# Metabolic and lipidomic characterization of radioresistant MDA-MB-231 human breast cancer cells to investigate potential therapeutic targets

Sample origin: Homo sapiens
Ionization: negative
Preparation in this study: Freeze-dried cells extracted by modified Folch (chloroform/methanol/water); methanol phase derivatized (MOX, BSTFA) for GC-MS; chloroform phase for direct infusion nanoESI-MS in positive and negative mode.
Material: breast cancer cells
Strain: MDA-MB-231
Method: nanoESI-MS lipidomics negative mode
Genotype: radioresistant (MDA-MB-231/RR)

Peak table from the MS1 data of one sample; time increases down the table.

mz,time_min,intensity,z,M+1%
551.1,0.54,4.1e3,-,-
833.6,0.54,4.0e3,-,-
883.5,0.54,3.1e3,1,71
1066.4,0.54,4.8e3,-,-
591.2,0.54,4.4e3,-,-
591.8,0.54,4.3e3,-,-
762.3,0.54,4.0e3,-,-
579.7,0.54,3.1e3,-,-
886.6,0.54,5.2e3,-,-
790.5,0.54,5.1e3,-,-
640.2,0.54,3.8e3,-,-
773.6,0.54,3.2e3,-,-
693.5,0.54,3.1e3,-,-
865.5,0.54,3.1e3,-,-
838.5,0.54,3.1e3,-,-
601.9,0.54,3.0e3,-,-
744.5,0.54,2.8e3,-,-
568.2,0.55,5.5e3,-,-
1063.2,0.55,3.3e3,-,-
648.2,0.55,3.0e3,-,-
551.3,0.55,2.9e3,-,-
759.5,0.55,6.4e3,-,-
576.1,0.55,5.5e3,-,-
560.8,0.55,6.0e3,-,-
809.0,0.55,5.6e3,-,-
607.7,0.55,5.6e3,-,-
550.7,0.55,3.8e3,-,-
861.6,0.55,3.4e3,-,-
762.6,0.55,3.0e3,1,59
540.1,0.56,3.5e3,-,-
642.0,0.56,3.0e3,-,-
583.4,0.56,6.7e3,-,-
1067.1,0.56,3.9e3,-,-
549.7,0.56,3.8e3,-,-
721.5,0.56,3.6e3,1,66
1040.2,0.56,3.1e3,-,-
590.1,0.56,5.5e3,-,-
613.8,0.56,5.2e3,-,-
598.3,0.56,4.3e3,-,-
790.6,0.56,3.6e3,-,-
863.6,0.56,3.2e3,-,-
589.2,0.56,4.7e3,-,-
774.8,0.56,3.1e3,-,-
1069.4,0.56,3.0e3,-,-
595.1,0.56,6.9e3,-,-
611.3,0.56,6.9e3,-,-
592.1,0.56,5.5e3,-,-
632.7,0.56,4.6e3,-,-
557.6,0.56,3.5e3,-,-
615.3,0.57,3.9e3,-,-
1064.8,0.57,3.8e3,-,-
640.1,0.57,3.7e3,-,-
774.5,0.57,3.2e3,-,-
549.0,0.57,3.2e3,-,-
1043.5,0.57,3.1e3,1,73
639.4,0.57,3.1e3,-,-
612.1,0.57,7.1e3,-,-
539.0,0.57,6.5e3,-,-
597.9,0.57,4.4e3,-,-
1040.7,0.57,3.4e3,-,-
510.0,0.57,3.1e3,-,-
634.0,0.57,3.1e3,-,-
634.9,0.57,3.0e3,-,-
587.4,0.57,6.9e3,-,-
614.1,0.57,5.5e3,-,-
593.3,0.57,4.1e3,-,-
1087.8,0.57,3.9e3,-,-
595.0,0.57,5.8e3,-,-
887.6,0.57,5.2e3,-,-
758.1,0.57,4.4e3,-,-
617.2,0.57,3.7e3,-,-
775.6,0.57,3.3e3,-,-
638.0,0.57,3.1e3,-,-
553.1,0.57,3.0e3,-,-
844.3,0.57,3.7e3,-,-
1041.5,0.57,3.4e3,1,76
509.2,0.58,5.3e3,-,-
810.5,0.58,3.6e3,-,-
576.3,0.58,3.5e3,-,-
762.1,0.58,3.1e3,-,-
634.1,0.58,3.7e3,-,-
626.1,0.58,3.6e3,-,-
1068.8,0.58,3.6e3,-,-
552.4,0.58,3.5e3,-,-
834.5,0.58,3.6e3,-,-
626.5,0.58,2.9e3,-,-
1014.8,0.58,2.9e3,-,-
806.6,0.58,4.4e3,-,-
1069.2,0.58,3.1e3,-,-
576.8,0.58,2.9e3,-,-
640.8,0.58,2.9e3,-,-
792.4,0.58,2.8e3,-,-
761.3,0.58,6.9e3,-,-
818.4,0.58,6.5e3,-,-
582.3,0.58,6.4e3,-,-
596.6,0.58,4.4e3,-,-
1065.5,0.58,3.5e3,-,-
1069.7,0.58,3.0e3,-,-
1030.9,0.58,3.0e3,1,73
757.5,0.58,2.9e3,-,-
597.4,0.59,3.9e3,-,-
722.5,0.59,3.4e3,-,-
1061.4,0.59,3.0e3,-,-
623.6,0.59,3.0e3,-,-
1036.6,0.59,3.0e3,-,-
760.4,0.59,6.9e3,-,-
632.9,0.59,4.4e3,-,-
630.5,0.59,4.4e3,-,-
540.2,0.59,3.7e3,-,-
569.1,0.59,3.6e3,-,-
748.5,0.59,5.0e3,-,-
560.3,0.59,4.0e3,-,-
1070.8,0.59,2.9e3,-,-
789.4,0.59,6.6e3,-,-
1066.8,0.59,4.7e3,-,-
1041.9,0.59,3.4e3,-,-
616.0,0.60,7.0e3,-,-
583.8,0.60,6.6e3,-,-
552.1,0.60,4.1e3,-,-
1070.4,0.60,2.8e3,-,-
587.9,0.60,5.5e3,-,-
1062.8,0.60,3.7e3,-,-
510.3,0.60,3.3e3,-,-
533.6,0.60,2.9e3,-,-
764.6,0.60,2.8e3,-,-
719.6,0.60,4.8e3,1,68
1087.9,0.60,3.4e3,-,-
624.3,0.60,3.2e3,-,-
886.6,0.60,6.3e3,-,-
863.6,0.60,5.0e3,-,-
550.1,0.60,4.5e3,-,-
575.5,0.60,3.3e3,-,-
640.4,0.60,3.0e3,-,-
550.6,0.60,2.9e3,-,-
750.6,0.60,2.9e3,-,-
609.8,0.60,7.0e3,-,-
606.5,0.60,6.3e3,-,-
618.0,0.60,4.1e3,1,52
622.1,0.60,3.0e3,-,-
590.1,0.61,5.6e3,-,-
835.8,0.61,4.5e3,1,47
863.7,0.61,4.4e3,1,76
617.1,0.61,4.0e3,-,-
790.2,0.61,3.7e3,-,-
644.2,0.61,3.0e3,-,-
1062.9,0.61,2.9e3,-,-
612.6,0.61,5.5e3,-,-
551.3,0.61,3.5e3,-,-
744.6,0.61,2.9e3,-,-
607.2,0.61,6.7e3,-,-
592.2,0.61,5.6e3,-,-
809.2,0.61,5.6e3,-,-
809.8,0.61,4.2e3,-,-
508.8,0.61,3.8e3,-,-
1085.7,0.61,3.4e3,-,-
630.3,0.61,3.3e3,-,-
750.5,0.61,3.2e3,-,-
804.4,0.61,3.2e3,1,82
537.8,0.61,6.0e3,-,-
806.3,0.61,4.4e3,-,-
831.8,0.61,4.2e3,-,-
581.1,0.61,3.6e3,-,-
1042.5,0.61,3.5e3,-,-
742.6,0.61,2.9e3,-,-
567.2,0.61,5.5e3,-,-
511.0,0.61,4.5e3,-,-
783.9,0.61,4.2e3,-,-
805.5,0.61,4.1e3,-,-
640.0,0.61,4.1e3,-,-
626.2,0.61,3.5e3,-,-
557.2,0.62,5.0e3,-,-
819.5,0.62,3.8e3,-,-
836.6,0.62,3.2e3,1,72
764.4,0.62,3.1e3,-,-
558.8,0.62,7.1e3,-,-
589.9,0.62,4.8e3,-,-
1065.1,0.62,3.6e3,-,-
604.8,0.62,3.5e3,-,-
721.6,0.62,3.5e3,-,-
641.2,0.62,3.4e3,-,-
583.4,0.62,5.7e3,-,-
599.9,0.62,4.1e3,-,-
840.4,0.62,3.7e3,-,-
631.3,0.62,3.4e3,-,-
510.2,0.62,3.1e3,-,-
865.5,0.62,2.8e3,-,-
538.3,0.62,4.9e3,-,-
630.3,0.62,4.6e3,-,-
615.5,0.62,4.5e3,-,-
511.1,0.62,4.2e3,-,-
750.6,0.62,3.5e3,-,-
716.5,0.62,3.0e3,-,-
1061.7,0.62,2.9e3,-,-
811.0,0.62,2.8e3,-,-
612.2,0.63,6.9e3,-,-
556.9,0.63,5.5e3,-,-
599.9,0.63,4.4e3,-,-
597.0,0.63,4.2e3,-,-
835.0,0.63,3.1e3,-,-
1037.6,0.63,3.0e3,-,-
580.2,0.63,5.7e3,-,-
628.3,0.63,3.4e3,-,-
642.1,0.63,3.7e3,-,-
1062.2,0.63,3.3e3,-,-
593.5,0.63,3.2e3,-,-
1044.4,0.63,3.0e3,-,-
1028.6,0.63,3.0e3,1,96
820.4,0.63,2.8e3,-,-
809.8,0.63,4.7e3,-,-
746.6,0.63,3.2e3,-,-
551.5,0.63,3.2e3,-,-
1088.8,0.63,2.8e3,1,81
616.4,0.63,5.7e3,-,-
630.8,0.63,4.7e3,-,-
790.7,0.63,4.2e3,-,-
549.1,0.63,3.6e3,-,-
638.2,0.63,3.0e3,-,-
818.6,0.64,5.2e3,1,33
1034.4,0.64,3.0e3,-,-
566.8,0.64,5.3e3,-,-
809.5,0.64,4.5e3,-,-
835.1,0.64,3.1e3,-,-
1012.6,0.64,3.0e3,-,-
583.5,0.64,5.5e3,-,-
618.3,0.64,4.0e3,-,-
792.5,0.64,2.9e3,-,-
632.4,0.64,4.3e3,-,-
1038.4,0.64,3.0e3,-,-
764.5,0.64,2.9e3,-,-
648.3,0.64,2.9e3,-,-
549.6,0.64,2.8e3,-,-
592.5,0.64,4.4e3,-,-
775.5,0.64,4.4e3,-,-
818.0,0.64,3.6e3,-,-
820.5,0.64,3.4e3,-,-
693.5,0.64,3.2e3,-,-
637.2,0.64,2.9e3,-,-
718.5,0.65,6.8e3,-,-
805.4,0.65,5.7e3,-,-
534.1,0.65,4.1e3,-,-
580.5,0.65,4.0e3,-,-
589.1,0.65,3.7e3,-,-
634.4,0.65,3.2e3,-,-
635.2,0.65,3.0e3,-,-
539.0,0.65,6.3e3,-,-
578.4,0.65,5.2e3,-,-
579.1,0.65,4.6e3,-,-
888.6,0.65,3.3e3,-,-
789.7,0.65,5.6e3,-,-
784.0,0.65,4.5e3,-,-
864.6,0.65,4.0e3,-,-
722.5,0.65,3.7e3,-,-
1014.4,0.65,3.0e3,-,-
886.6,0.65,6.7e3,-,-
537.8,0.65,5.0e3,-,-
582.0,0.65,4.8e3,-,-
581.4,0.65,3.3e3,-,-
595.2,0.66,6.8e3,-,-
757.7,0.66,4.4e3,-,-
1066.0,0.66,3.8e3,-,-
844.5,0.66,3.6e3,1,62
553.0,0.66,2.9e3,-,-
596.4,0.66,6.6e3,-,-
590.2,0.66,5.4e3,-,-
835.6,0.66,4.3e3,-,-
836.5,0.66,3.9e3,-,-
1060.3,0.66,3.1e3,-,-
1060.7,0.66,3.0e3,-,-
624.6,0.66,2.9e3,-,-
861.7,0.66,2.9e3,-,-
760.9,0.66,5.7e3,-,-
552.0,0.66,4.5e3,-,-
634.9,0.66,4.2e3,-,-
626.2,0.66,3.8e3,-,-
791.2,0.66,3.4e3,-,-
1087.3,0.66,3.1e3,-,-
830.4,0.66,2.9e3,-,-
819.1,0.66,2.9e3,-,-
615.1,0.66,5.2e3,-,-
593.4,0.66,5.0e3,-,-
633.1,0.66,3.8e3,-,-
642.1,0.66,3.5e3,-,-
612.9,0.66,5.7e3,-,-
835.6,0.66,5.0e3,-,-
560.5,0.66,4.3e3,-,-
819.6,0.66,3.6e3,-,-
567.7,0.66,3.3e3,-,-
641.1,0.66,3.0e3,-,-
590.1,0.67,5.8e3,-,-
834.5,0.67,4.1e3,-,-
581.2,0.67,4.1e3,-,-
1069.0,0.67,3.4e3,-,-
591.7,0.67,3.3e3,-,-
1057.9,0.67,2.9e3,-,-
791.5,0.67,3.5e3,-,-
1089.5,0.67,3.5e3,1,65
719.8,0.67,3.4e3,-,-
599.0,0.67,3.0e3,-,-
509.0,0.67,5.5e3,-,-
576.0,0.67,5.5e3,-,-
792.4,0.67,3.2e3,-,-
1086.2,0.67,3.1e3,-,-
568.1,0.67,6.6e3,-,-
639.9,0.67,5.0e3,-,-
538.6,0.67,4.3e3,-,-
832.8,0.67,4.0e3,-,-
747.1,0.67,3.5e3,1,66
1012.6,0.67,3.1e3,1,76
550.2,0.67,6.1e3,-,-
1039.6,0.67,4.0e3,-,-
831.6,0.67,3.6e3,-,-
833.6,0.67,3.5e3,-,-
883.5,0.67,3.3e3,-,-
1063.4,0.68,4.6e3,-,-
632.3,0.68,4.5e3,-,-
592.6,0.68,3.2e3,-,-
719.4,0.68,3.0e3,-,-
1031.0,0.68,2.9e3,-,-
766.6,0.68,4.5e3,-,-
593.4,0.68,4.0e3,-,-
834.1,0.68,3.8e3,-,-
861.8,0.68,3.7e3,-,-
774.5,0.68,3.6e3,-,-
614.0,0.68,6.5e3,1,56
568.4,0.68,5.8e3,-,-
558.5,0.68,5.4e3,-,-
598.0,0.68,4.4e3,-,-
1062.7,0.68,3.2e3,-,-
624.1,0.68,3.0e3,-,-
761.5,0.68,6.4e3,-,-
576.1,0.68,5.3e3,-,-
784.5,0.68,3.7e3,-,-
638.0,0.68,3.4e3,-,-
1059.3,0.68,3.3e3,-,-
1087.3,0.68,3.3e3,-,-
1062.4,0.68,3.3e3,-,-
640.5,0.68,3.1e3,-,-
888.6,0.68,3.1e3,-,-
631.6,0.68,3.0e3,-,-
613.0,0.69,5.5e3,-,-
758.2,0.69,5.2e3,-,-
758.2,0.69,4.8e3,-,-
819.5,0.69,4.7e3,-,-
581.8,0.69,4.5e3,-,-
831.2,0.69,3.4e3,-,-
620.0,0.69,2.8e3,-,-
598.0,0.69,4.5e3,-,-
810.4,0.69,3.7e3,1,70
1060.7,0.69,3.5e3,-,-
539.9,0.69,3.3e3,-,-
1109.9,0.69,3.0e3,-,-
1070.4,0.69,2.9e3,-,-
630.2,0.69,3.9e3,-,-
613.6,0.69,3.6e3,-,-
861.5,0.69,3.5e3,-,-
773.7,0.69,3.4e3,-,-
776.6,0.69,3.2e3,1,70
765.4,0.69,3.0e3,-,-
567.1,0.69,5.4e3,-,-
597.3,0.69,4.7e3,-,-
578.9,0.69,3.8e3,-,-
716.5,0.69,3.2e3,1,64
1039.0,0.69,3.2e3,-,-
623.8,0.69,3.2e3,-,-
1015.3,0.69,3.1e3,-,-
759.6,0.69,6.9e3,-,-
509.2,0.69,4.3e3,-,-
631.0,0.69,4.1e3,-,-
844.4,0.69,3.3e3,1,81
654.9,0.69,3.2e3,-,-
599.2,0.69,3.1e3,-,-
818.4,0.70,7.1e3,-,-
836.6,0.70,4.3e3,-,-
721.6,0.70,4.0e3,-,-
577.3,0.70,3.5e3,-,-
629.7,0.70,3.2e3,-,-
581.6,0.70,2.9e3,-,-
539.0,0.70,6.8e3,-,-
784.4,0.70,5.8e3,-,-
615.3,0.70,4.7e3,-,-
630.9,0.70,4.6e3,-,-
759.4,0.70,4.1e3,-,-
551.1,0.70,4.1e3,-,-
790.6,0.70,3.9e3,-,-
1066.3,0.70,3.8e3,-,-
831.3,0.70,3.2e3,-,-
776.5,0.70,3.2e3,-,-
1067.0,0.70,4.7e3,-,-
551.0,0.70,4.3e3,-,-
762.3,0.70,4.2e3,-,-
758.9,0.70,3.8e3,-,-
1064.6,0.70,3.3e3,-,-
1087.4,0.70,3.2e3,-,-
716.5,0.70,2.9e3,1,71
745.5,0.70,2.9e3,-,-
1014.7,0.70,3.1e3,-,-
1058.6,0.70,3.0e3,-,-
886.7,0.70,5.5e3,-,-
577.6,0.70,5.4e3,-,-
550.1,0.70,5.1e3,-,-
